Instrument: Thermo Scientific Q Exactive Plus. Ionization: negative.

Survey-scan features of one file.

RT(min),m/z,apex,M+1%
12.85,614.1193,1.2e5,24
12.85,402.2973,1.1e5,-
12.86,609.1328,5.9e5,22
12.86,286.2025,5.8e5,17
12.86,84.9907,4.2e5,-
12.86,459.2026,2.8e5,32
12.86,258.9159,2.2e5,-
12.86,525.3256,2.0e5,34
12.86,588.1261,1.4e5,32
12.86,248.9607,1.4e5,-
12.86,394.8907,9.8e4,-
12.86,776.4062,9.5e4,36
12.86,699.1382,1.9e5,-
12.86,151.9965,1.7e5,-
12.86,300.1244,1.2e5,-
12.88,553.1432,9.3e5,20
12.88,592.1538,3.5e5,22
12.88,311.2228,1.8e5,-
12.88,326.9034,1.6e5,-
12.88,577.3644,1.5e5,51
12.88,361.2385,1.0e5,-
12.88,739.5607,9.2e4,35
12.88,336.8590,8.8e4,-
12.88,697.1775,4.0e5,41
12.88,506.2501,2.4e5,23
12.88,497.2944,1.7e5,37
12.88,418.2635,1.5e5,25
12.88,129.9758,1.3e5,-
12.88,875.2546,9.4e4,51
12.90,124.0016,5.0e5,3
12.90,482.2527,2.5e5,27
12.90,191.0076,2.2e5,10
12.90,517.3150,1.4e5,33
12.90,534.3437,9.3e4,40
12.91,185.9496,2.2e5,-
12.91,467.3376,1.5e5,-
12.91,507.1012,1.5e5,-
12.91,263.1654,1.3e5,-
12.91,450.2623,1.3e5,20
12.91,152.9782,9.0e4,-
12.92,540.2638,1.6e5,27
12.92,253.9372,1.0e5,-
12.92,101.9809,4.2e5,-
12.92,505.1143,3.1e5,46
12.92,401.1817,1.5e5,-
12.92,398.2661,1.5e5,-
12.92,631.1069,1.2e5,-
12.92,589.1265,9.3e4,-
12.93,635.1258,5.2e5,20
12.93,495.2964,1.2e5,-
12.93,168.9867,1.1e5,-
12.93,449.2917,1.0e5,25
12.94,592.1538,6.8e5,22
12.94,570.1330,3.1e5,-
12.94,463.1115,1.7e5,22
12.94,390.3225,1.1e5,-
12.94,255.1967,9.2e4,-
12.95,324.1794,5.6e5,30
12.95,448.2428,3.8e5,-
12.95,178.8806,2.9e5,-
12.95,333.2076,2.7e5,-
12.95,487.1748,2.2e5,-
12.95,402.1220,1.6e5,-
12.95,652.1388,9.2e4,-
12.97,409.2321,1.0e6,20
12.97,426.2613,9.7e5,-
12.97,683.4964,5.4e5,37
12.97,426.2223,3.1e5,-
12.97,598.4439,2.8e5,28
12.97,506.2498,2.5e5,-
12.97,88.0403,2.2e5,-
12.97,639.1210,2.1e5,19
12.97,331.1894,1.7e5,-
12.97,441.1696,1.5e5,-
12.97,88.0386,8.9e4,-
12.98,404.2402,8.8e5,18
12.98,830.5796,7.4e5,57
12.98,670.1411,3.6e5,54
12.98,755.5409,3.3e5,43
12.98,482.2525,3.0e5,24
12.98,643.1224,2.0e5,-
12.98,97.4390,1.1e5,-
12.98,252.1965,9.9e4,-
13.00,231.9317,1.0e6,-
13.00,427.2627,9.2e5,27
13.00,84.0090,8.0e5,7
13.00,496.2739,7.6e5,30
13.00,87.2895,5.4e5,-
13.00,555.2993,4.1e5,31
13.00,491.2102,3.3e5,-
13.00,539.3410,3.2e5,37
13.00,571.1138,3.0e5,18
13.00,578.2182,3.0e5,28
13.00,673.1448,2.9e5,32
13.00,109.3239,2.5e5,-
13.00,89.5091,2.4e5,-
13.00,883.5537,2.4e5,55
13.00,132.8679,2.3e5,-
13.00,187.9419,2.2e5,-
13.00,528.1418,2.2e5,-
13.00,84.0077,2.1e5,-
13.00,839.6518,2.1e5,-
13.00,1039.9131,2.0e5,-
13.00,87.2881,1.7e5,-
13.00,513.2898,1.6e5,26
13.00,483.2722,1.5e5,23
13.00,437.5913,1.4e5,-
13.00,796.5577,1.3e5,44
13.00,507.3096,1.3e5,-
13.00,114.9340,1.2e5,-
13.00,799.5960,1.1e5,-
13.00,924.5612,1.0e5,-
13.00,445.2955,9.9e4,-
13.00,232.9316,9.5e4,26
13.01,699.1379,6.1e5,22
13.01,455.2415,3.3e5,22
13.01,609.1328,3.2e5,-
13.01,557.4414,2.9e5,27
13.01,447.3120,2.2e5,35
13.01,692.5833,2.2e5,46
13.01,493.3179,2.1e5,-
13.01,270.9428,2.0e5,-
13.01,105.9604,2.0e5,-
13.01,169.0256,1.7e5,-
13.01,409.2961,1.6e5,-
13.01,723.3816,1.4e5,-
13.01,677.5238,1.0e5,-
13.01,602.4456,9.9e4,-
13.01,692.5431,9.7e4,56
13.01,660.4842,9.1e4,-
13.01,718.4597,9.1e4,-
13.02,827.6644,1.1e6,58
13.02,656.1662,6.2e5,27
13.02,537.2159,5.4e5,30
13.02,365.2696,4.9e5,-
13.02,498.3437,4.9e5,-
13.02,520.3646,4.4e5,-
13.02,471.3242,3.6e5,-
13.02,634.1457,2.4e5,-
13.02,504.3696,2.1e5,-
13.02,233.0609,2.1e5,-
13.02,243.1966,1.7e5,-
13.02,701.4693,1.5e5,-
13.02,449.2446,1.2e5,-
13.02,134.8652,1.1e5,-
13.02,363.2541,9.4e4,-
13.04,146.9660,6.4e5,-
13.04,215.1653,5.2e5,-
13.04,469.1076,4.5e5,-
13.04,498.2838,3.4e5,32
13.04,155.8742,3.2e5,-
13.04,339.2543,1.6e5,-
13.04,605.2032,1.3e5,28
13.04,703.1334,1.2e5,-
13.04,537.3260,1.2e5,-
13.04,659.4212,1.0e5,-
13.04,575.1086,1.0e5,-
13.04,486.0981,8.6e4,-
13.05,527.2606,2.7e5,24
13.05,737.1583,2.1e5,20
13.05,157.8721,1.5e5,-
13.05,229.1810,1.4e5,-
13.05,180.8790,1.1e5,-
13.06,538.3541,3.7e5,35
13.06,763.1731,2.4e5,25
13.06,293.2125,2.2e5,21
13.06,577.2685,1.5e5,-
13.06,269.2125,8.9e4,-
13.07,635.1259,1.9e5,23
13.07,391.2355,1.1e5,-
13.08,787.4201,2.6e5,43
13.08,570.1333,2.3e5,-
13.08,383.2421,1.1e5,-
13.08,400.2706,1.0e5,-
13.08,494.3605,9.5e4,-
13.09,553.1432,1.1e6,19
13.09,313.0788,7.8e5,-
13.09,268.1921,5.3e5,-
13.09,592.1540,4.4e5,21
13.09,229.1447,1.4e5,-
13.09,314.0778,1.3e5,-
13.09,933.2430,1.3e5,60
13.09,91.0219,9.7e4,-
13.10,457.2574,9.4e5,26
13.10,474.2863,6.3e5,32
13.10,681.1679,5.7e5,22
13.10,720.1789,2.5e5,26
13.10,496.2679,2.1e5,21
13.10,781.5848,1.7e5,-
13.10,535.2005,1.6e5,-
13.10,525.2449,1.6e5,-
13.10,519.1301,1.5e5,-
13.10,555.2997,1.3e5,-
13.10,639.1211,8.8e4,-
13.12,572.1313,6.7e5,-
13.12,444.3332,5.1e5,23
13.12,550.1107,3.5e5,-
13.12,553.4115,3.1e5,36
13.12,699.3811,2.3e5,37
13.12,255.2330,1.6e5,-
13.12,827.1873,1.2e5,-
13.12,377.2732,8.9e4,-
13.13,190.9286,9.7e5,3
13.13,146.9387,5.3e5,-
13.13,365.2699,2.9e5,-
13.13,699.1381,1.4e5,25
13.13,168.9868,1.3e5,-
13.13,102.9488,1.1e5,-
13.14,479.3380,3.5e5,32
13.14,455.2417,1.4e5,20
13.14,326.9035,1.3e5,-
13.14,443.3495,1.1e5,-
13.14,253.9373,9.7e4,-
13.16,476.2785,1.0e6,25
13.16,617.1554,1.0e6,21
13.16,656.1665,4.7e5,23
13.16,634.1459,2.9e5,21
13.16,258.9160,1.8e5,-
13.16,392.2633,1.7e5,-
13.16,433.3324,1.1e5,-
13.16,467.3011,9.5e4,-
13.16,287.9716,9.1e4,-
13.17,115.9207,3.2e5,-
13.17,520.2660,2.5e5,-
13.17,185.9497,2.4e5,-
13.17,212.9373,1.3e5,-
13.17,422.3280,1.2e5,26
13.17,625.3438,1.2e5,-
13.17,173.9263,1.2e5,-
13.17,431.2804,9.7e4,-
13.17,559.2786,9.6e4,-
13.17,99.9258,9.5e4,-
13.19,101.9809,4.8e5,-
13.19,559.3122,3.9e5,33
13.19,151.9966,1.7e5,-
13.19,192.9289,1.6e5,-
13.19,367.2491,1.3e5,-
13.19,152.9782,1.1e5,-
13.19,219.9841,8.7e4,-
13.19,636.1436,8.8e5,20
13.19,124.0016,5.7e5,3
13.19,447.3116,3.9e5,32
13.19,614.1229,3.7e5,-
13.19,84.9907,3.7e5,-
13.19,191.0076,3.0e5,7
13.19,608.3183,1.6e5,-
13.19,579.3416,1.5e5,-
13.19,763.1722,1.4e5,29
13.19,542.3378,1.3e5,-
13.19,180.9735,1.3e5,-
13.19,277.1447,1.3e5,-
13.19,470.3486,1.2e5,-
13.19,801.1933,1.1e5,-
13.21,520.3644,3.5e5,34
13.21,809.2163,1.2e5,-
13.21,248.9607,1.2e5,-
13.21,498.3431,8.9e4,21
13.22,681.1678,7.9e5,-
13.22,464.1597,2.7e5,30
13.22,508.3561,2.1e5,-
13.22,425.1491,1.8e5,-
13.22,361.1329,1.2e5,-
13.22,487.2910,1.0e5,-
13.22,407.1387,9.9e4,-
13.22,585.3025,9.7e4,-
13.23,311.2228,8.8e5,-
13.23,534.3439,4.3e5,-
13.23,720.1786,3.8e5,-
13.23,745.1804,2.5e5,-
13.23,698.1582,1.8e5,-
13.23,784.2142,1.2e5,-
13.24,706.5631,1.0e6,-
13.25,457.1410,5.6e5,-
13.27,306.1843,1.0e6,-
13.27,308.1815,2.6e5,-
13.28,183.1747,8.1e5,-
13.28,181.1592,7.8e5,-
13.28,866.6073,6.7e5,-
13.28,135.6074,5.9e5,-
13.28,92.7928,5.9e5,-
13.28,92.7943,5.2e5,-
13.28,779.5953,5.0e5,-
13.28,85.0526,3.4e5,-
13.28,92.8641,2.8e5,-
13.29,86.0240,7.4e5,-
13.29,269.7338,4.2e5,-
13.29,269.1106,3.6e5,-
13.30,271.3069,4.6e5,-
13.33,85.0620,4.9e5,-
13.35,295.2274,4.0e5,-
13.35,1071.4263,3.2e5,-
13.35,624.3444,3.0e5,-
13.35,641.3460,2.5e5,30
13.35,704.5465,1.5e5,-
13.35,566.4433,1.2e5,-
13.35,789.1946,1.0e5,-
13.36,706.5623,7.2e5,41
13.36,496.2679,6.6e5,21
13.36,822.3661,4.8e5,-
13.36,856.6503,2.5e5,-
13.36,111.0199,1.2e5,-
13.36,579.3416,1.2e5,-
13.36,85.0527,1.1e5,-
13.36,134.8648,1.1e5,-
13.36,368.1052,1.0e5,-
13.36,280.1246,1.0e5,-
13.36,137.0244,9.2e4,-
13.37,481.3533,5.5e5,-
13.37,636.1437,5.1e5,17
13.37,614.1223,3.7e5,-
13.37,389.1066,2.1e5,-
13.37,571.2883,1.8e5,41
13.37,91.0036,1.2e5,-
13.37,617.1543,1.1e5,-
13.37,374.3277,9.4e4,-
13.39,678.1352,4.1e5,-
13.39,328.1659,1.6e5,-
13.39,651.1164,1.4e5,-
13.39,130.0872,8.6e4,-
13.40,429.2969,1.0e6,23
13.40,416.1377,4.5e5,25
13.40,105.9602,3.0e5,-
13.40,221.1548,2.7e5,-
13.40,411.3593,2.5e5,28
13.40,557.4418,1.8e5,-
13.40,887.4097,1.4e5,-
13.40,873.2556,1.2e5,-
13.40,410.1250,1.0e5,-
13.41,700.1561,8.5e5,25
13.41,691.5395,2.7e5,-
13.41,378.2320,2.3e5,17
13.41,681.1677,1.8e5,24
13.41,132.8678,1.7e5,-
13.41,631.3917,1.6e5,-
13.41,670.4023,1.1e5,45
13.41,729.1332,1.1e5,-
13.41,796.5573,9.1e4,49
13.42,439.2467,3.7e5,18
13.42,406.1823,3.6e5,21
13.42,341.2699,2.1e5,-
13.42,950.4033,1.8e5,42
13.44,355.1853,7.5e5,21
13.44,373.0452,2.9e5,-
13.44,310.1999,1.6e5,22
13.44,674.1629,1.6e5,-
13.44,485.1153,1.5e5,-
13.44,346.2964,1.4e5,-
13.44,636.1567,1.3e5,-
13.44,345.2432,9.0e4,-
13.45,621.1247,2.2e5,-
13.45,715.1289,1.1e5,-
13.46,764.1906,7.3e5,27
13.46,742.1477,4.0e5,22
13.46,343.2853,3.8e5,24
13.46,478.2938,2.6e5,31
13.46,155.8742,1.6e5,-
13.46,745.1803,1.4e5,-
13.46,793.1682,9.7e4,-
13.46,738.1347,8.9e4,-
13.47,625.3440,3.8e5,-
13.47,806.1835,2.6e5,-
13.47,146.9660,1.2e5,-
13.47,850.6024,1.1e5,-
13.48,247.1705,6.7e5,17
13.48,699.1641,5.4e5,-
13.48,243.1967,5.4e5,13
13.48,738.1750,3.1e5,26
13.48,303.2179,1.9e5,-
13.48,716.1549,1.8e5,-
13.49,789.1928,1.1e6,26
13.49,828.2050,4.7e5,31
13.49,804.4385,1.2e5,46
13.49,178.8805,1.1e5,-
13.49,348.2214,9.4e4,-
13.51,499.3099,5.7e5,30
13.51,508.3561,5.0e5,31
13.51,293.2123,3.3e5,18
13.51,391.2702,2.9e5,-
13.51,347.2439,2.8e5,17
13.51,435.2962,1.8e5,-
13.51,566.3462,1.3e5,36
13.51,479.3220,1.2e5,-
13.51,529.3016,1.1e5,-
13.51,462.1813,9.5e4,-
13.52,763.1989,4.8e5,-
13.52,802.2106,3.9e5,-
13.52,328.2494,2.9e5,22
13.52,892.2452,2.9e5,28
13.52,780.1901,2.2e5,-
13.52,870.2230,1.5e5,35
13.52,484.1253,1.0e5,20
13.53,853.2318,6.2e5,26
13.53,597.1326,6.1e5,19
13.53,466.2937,1.8e5,25
13.53,524.3356,1.6e5,-
13.53,310.2390,1.6e5,17
13.53,445.1933,1.4e5,22
13.53,636.1432,1.4e5,-
13.53,873.2552,1.1e5,-
13.55,373.0451,1.0e6,27
